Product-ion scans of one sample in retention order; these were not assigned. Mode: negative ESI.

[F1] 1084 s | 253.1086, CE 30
m/z        I(rel)
---------------------
234.332    25
209.155    100
51.381     22

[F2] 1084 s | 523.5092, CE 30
m/z        I(rel)
---------------------
122.979    39
100.934    46
61.988     100
59.014     79

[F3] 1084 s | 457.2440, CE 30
m/z        I(rel)
---------------------
364.706    46
216.008    49
201.088    44
167.068    36
91.991     43
91.983     38
59.014     100
57.020     47

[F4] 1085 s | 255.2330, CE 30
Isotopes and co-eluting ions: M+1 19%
m/z        I(rel)
---------------------
255.233    100
173.046    1

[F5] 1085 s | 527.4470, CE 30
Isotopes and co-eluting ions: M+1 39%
m/z        I(rel)
---------------------
527.447    100
63.045     5
61.989     6
56.928     6

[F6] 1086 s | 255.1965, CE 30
m/z        I(rel)
---------------------
255.259    2
255.233    100
255.198    8
255.124    1

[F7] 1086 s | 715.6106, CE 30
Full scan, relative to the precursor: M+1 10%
m/z        I(rel)
---------------------
252.061    100
246.434    93
198.525    91
79.144     91

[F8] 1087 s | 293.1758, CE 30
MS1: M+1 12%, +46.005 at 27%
m/z        I(rel)
---------------------
293.178    66
249.186    46
194.906    26
193.160    100

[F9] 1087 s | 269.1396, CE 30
m/z        I(rel)
---------------------
143.072    100

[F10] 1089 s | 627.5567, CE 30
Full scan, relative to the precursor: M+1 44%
m/z        I(rel)
---------------------
325.298    75
150.818    73
110.030    70
100.934    100
95.127     70
76.951     63

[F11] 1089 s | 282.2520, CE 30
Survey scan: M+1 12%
m/z        I(rel)
---------------------
282.252    100
201.026    21
179.204    7
76.079     7
59.014     8

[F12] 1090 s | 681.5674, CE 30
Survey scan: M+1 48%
m/z        I(rel)
---------------------
452.416    47
440.409    58
397.371    100
351.363    47
241.217    34

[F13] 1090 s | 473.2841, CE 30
m/z        I(rel)
---------------------
473.280    100
226.082    10
113.060    7
59.014     30

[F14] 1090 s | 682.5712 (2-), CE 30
m/z        I(rel)
---------------------
801.389    9
664.626    12
452.415    44
440.414    52
397.370    100
396.387    25
351.362    26
270.242    13
253.217    17
217.519    8

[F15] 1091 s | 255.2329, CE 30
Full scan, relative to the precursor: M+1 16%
m/z        I(rel)
---------------------
255.233    100
173.046    1

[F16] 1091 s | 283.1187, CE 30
m/z        I(rel)
---------------------
201.025    100

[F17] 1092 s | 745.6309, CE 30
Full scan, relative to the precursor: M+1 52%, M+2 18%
m/z        I(rel)
---------------------
547.717    83
520.936    94
281.252    100
146.956    93
94.986     86

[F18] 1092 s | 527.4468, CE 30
m/z        I(rel)
---------------------
527.448    100
240.287    7
121.030    9
61.989     15
59.014     8

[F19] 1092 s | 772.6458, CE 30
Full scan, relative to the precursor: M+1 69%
m/z        I(rel)
---------------------
650.610    99
369.311    68
129.941    52
121.030    100

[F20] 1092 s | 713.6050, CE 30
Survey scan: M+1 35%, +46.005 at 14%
m/z        I(rel)
---------------------
653.624    100
458.361    74
250.302    73
184.031    72
83.889     74

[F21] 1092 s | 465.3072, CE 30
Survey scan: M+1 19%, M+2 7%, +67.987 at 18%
m/z        I(rel)
---------------------
405.287    33
239.889    8
61.988     14
59.014     100

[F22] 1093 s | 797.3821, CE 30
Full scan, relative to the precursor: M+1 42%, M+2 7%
m/z        I(rel)
---------------------
230.282    100
147.357    87
127.342    76
119.869    85

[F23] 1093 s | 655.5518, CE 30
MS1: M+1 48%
m/z        I(rel)
---------------------
643.363    92
280.749    73
175.935    74
94.163     84
77.482     100

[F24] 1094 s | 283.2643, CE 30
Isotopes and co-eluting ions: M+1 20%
m/z        I(rel)
---------------------
283.264    100
201.026    1

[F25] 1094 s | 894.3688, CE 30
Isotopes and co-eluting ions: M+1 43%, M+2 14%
m/z        I(rel)
---------------------
376.817    10
158.976    31
100.934    100

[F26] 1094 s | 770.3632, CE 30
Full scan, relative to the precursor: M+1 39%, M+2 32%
m/z        I(rel)
---------------------
319.956    24
309.281    100
303.235    50
295.265    60
281.249    33
195.199    21
152.994    22
152.132    21

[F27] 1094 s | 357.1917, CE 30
m/z        I(rel)
---------------------
357.187    68
239.130    45
87.009     63
79.942     33
59.014     100

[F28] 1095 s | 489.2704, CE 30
m/z        I(rel)
---------------------
139.987    41
114.872    38
91.106     41
59.014     100

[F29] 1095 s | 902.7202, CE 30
m/z        I(rel)
---------------------
868.396    43
829.677    100
545.597    41
395.046    40

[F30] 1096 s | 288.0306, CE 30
m/z        I(rel)
---------------------
228.981    4
227.973    13
203.973    11
185.965    3
59.014     100

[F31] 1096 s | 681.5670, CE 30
m/z        I(rel)
---------------------
622.597    8
621.602    100
620.600    8
591.590    12
589.574    6
379.378    22
378.375    17
353.358    6
352.360    5
223.207    7

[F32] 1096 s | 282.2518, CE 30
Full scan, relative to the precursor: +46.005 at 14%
m/z        I(rel)
---------------------
282.253    100
201.025    10
191.963    6

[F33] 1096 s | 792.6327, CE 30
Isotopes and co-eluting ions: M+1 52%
m/z        I(rel)
---------------------
650.609    4
141.017    100
97.240     2

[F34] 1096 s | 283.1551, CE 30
m/z        I(rel)
---------------------
201.025    100

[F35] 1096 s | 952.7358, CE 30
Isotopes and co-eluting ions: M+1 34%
m/z        I(rel)
---------------------
952.746    34
267.233    100
255.234    22
149.912    8

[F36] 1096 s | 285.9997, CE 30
m/z        I(rel)
---------------------
201.979    26
144.087    23
141.823    23
59.014     100

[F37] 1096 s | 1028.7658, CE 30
m/z        I(rel)
---------------------
301.218    100

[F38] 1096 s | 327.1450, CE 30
m/z        I(rel)
---------------------
89.107     61
87.009     64
59.014     100

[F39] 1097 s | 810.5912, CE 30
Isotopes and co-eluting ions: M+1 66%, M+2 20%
m/z        I(rel)
---------------------
159.977    3
159.067    8
158.976    73
115.922    2
101.934    3
100.934    100
97.066     5

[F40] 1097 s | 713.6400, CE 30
m/z        I(rel)
---------------------
654.624    5
653.622    100
652.618    15
651.609    6
635.614    3
423.402    7
422.404    3
411.404    7
410.397    8
253.218    5

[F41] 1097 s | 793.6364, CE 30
m/z        I(rel)
---------------------
755.517    3
651.613    4
305.949    3
263.233    3
201.226    3
142.021    11
141.017    100

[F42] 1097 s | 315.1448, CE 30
m/z        I(rel)
---------------------
91.022     33
87.009     24
79.098     17
59.014     100

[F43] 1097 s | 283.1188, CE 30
m/z        I(rel)
---------------------
201.025    100
59.014     38

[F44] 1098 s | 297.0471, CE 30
m/z        I(rel)
---------------------
126.971    60
121.029    75
59.014     100

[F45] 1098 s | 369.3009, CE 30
m/z        I(rel)
---------------------
369.303    70
99.009     51
59.014     100
56.056     41

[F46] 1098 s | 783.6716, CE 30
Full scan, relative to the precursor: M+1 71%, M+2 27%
m/z        I(rel)
---------------------
251.691    80
224.577    83
137.520    68
111.328    77
87.009     100

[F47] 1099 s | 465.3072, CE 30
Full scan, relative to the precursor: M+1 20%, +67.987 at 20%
m/z        I(rel)
---------------------
405.288    47
255.737    9
61.988     12
59.014     100

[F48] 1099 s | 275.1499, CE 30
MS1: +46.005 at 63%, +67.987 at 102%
m/z        I(rel)
---------------------
275.148    92
143.071    51
123.976    44
87.009     37
59.014     100

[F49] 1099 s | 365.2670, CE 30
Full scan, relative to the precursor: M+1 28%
m/z        I(rel)
---------------------
365.270    17
315.248    11
283.264    100
279.209    11
59.014     15

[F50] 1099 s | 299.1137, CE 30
m/z        I(rel)
---------------------
217.004    100
87.009     24
59.014     75
57.034     17

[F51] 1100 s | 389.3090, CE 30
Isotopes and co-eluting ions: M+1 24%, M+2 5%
m/z        I(rel)
---------------------
369.287    3
87.009     3
69.426     2
59.014     100

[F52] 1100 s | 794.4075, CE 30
m/z        I(rel)
---------------------
778.715    10
470.029    9
432.798    10
143.035    16
141.017    100
122.888    9

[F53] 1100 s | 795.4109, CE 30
m/z        I(rel)
---------------------
602.499    49
143.036    49
141.017    100
85.999     38

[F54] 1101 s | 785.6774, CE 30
m/z        I(rel)
---------------------
722.550    100
524.968    84
288.116    97
127.895    88

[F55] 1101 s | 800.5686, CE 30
m/z        I(rel)
---------------------
326.317    25
325.312    33
296.267    70
295.265    100
281.250    21
268.237    14
267.235    26
161.071    7
148.953    10

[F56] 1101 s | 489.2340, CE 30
m/z        I(rel)
---------------------
411.995    42
304.937    41
278.739    37
233.800    39
59.014     100

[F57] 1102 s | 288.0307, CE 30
m/z        I(rel)
---------------------
228.980    5
227.973    15
203.973    12
185.963    5
59.014     100

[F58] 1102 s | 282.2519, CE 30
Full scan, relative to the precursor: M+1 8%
m/z        I(rel)
---------------------
282.252    100
274.942    7
171.521    6
148.157    6
67.198     8
55.382     7
53.145     7

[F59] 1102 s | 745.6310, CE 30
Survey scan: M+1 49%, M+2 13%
m/z        I(rel)
---------------------
685.647    100
413.880    38
344.375    36
303.234    38

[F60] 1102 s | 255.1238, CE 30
m/z        I(rel)
---------------------
255.125    100
173.045    75

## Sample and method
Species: Caenorhabditis elegans
Mass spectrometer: Thermo Orbitrap ID-X Tribrid
Study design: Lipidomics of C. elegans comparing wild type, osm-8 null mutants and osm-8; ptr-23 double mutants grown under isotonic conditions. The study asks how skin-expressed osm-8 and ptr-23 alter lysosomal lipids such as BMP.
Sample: medium: NGM plates with OP50, 51 mM NaCl; method: negative mode lipidomics, C18; genotype: osm-8(dr170) mutant; time: day 1 adult; material: whole worms (day 1 adults)
Data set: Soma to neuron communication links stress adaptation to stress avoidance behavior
